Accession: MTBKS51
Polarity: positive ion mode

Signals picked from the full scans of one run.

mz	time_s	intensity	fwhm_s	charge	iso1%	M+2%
275.894	1076	1.3e2	12	-	-	-
180.997	1076	8.0e1	13	-	-	-
406.793	1076	5.6e1	6	-	-	-
153.003	1076	5.1e1	9	-	-	-
165.989	1076	4.9e1	10	-	-	-
176.980	1077	4.1e1	3	-	-	-
408.792	1077	1.7e2	13	-	-	-
480.724	1077	9.8e1	12	-	-	-
597.642	1077	4.2e1	12	-	-	-
112.966	1078	6.3e1	8	-	-	-
146.987	1078	6.3e1	5	-	-	-
305.897	1078	5.9e1	3	-	-	-
145.940	1078	5.4e1	5	-	-	-
285.897	1078	1.1e2	6	-	-	-
172.001	1078	1.0e2	10	-	-	-
126.972	1078	5.9e1	7	-	-	-
361.799	1078	5.3e1	10	-	-	-
199.993	1078	5.2e1	8	-	-	-
136.468	1079	4.1e1	7	-	-	-
263.874	1079	6.6e1	15	-	-	-
259.897	1080	1.3e2	10	-	-	-
230.896	1080	4.4e1	8	-	-	-
363.795	1080	1.7e2	14	-	-	-
359.819	1080	3.9e1	3	-	-	-
318.802	1081	7.4e1	7	-	-	-
169.984	1081	7.2e1	9	-	-	-
139.971	1081	1.9e2	18	-	-	-
143.968	1081	7.9e1	26	-	-	-
244.878	1081	5.1e1	8	-	-	-
289.892	1081	4.4e1	6	-	-	-
114.972	1082	1.3e2	21	-	-	-
453.769	1082	5.1e1	3	-	-	-
183.993	1084	5.8e1	7	-	-	-
156.979	1084	5.8e1	7	-	-	-
480.717	1084	4.9e1	5	-	-	-
275.894	1087	5.2e1	4	-	-	-
304.892	1094	4.3e1	6	-	-	-
287.895	1095	7.7e1	6	-	-	-
149.960	1095	4.4e1	10	-	-	-
145.939	1097	4.2e1	3	-	-	-
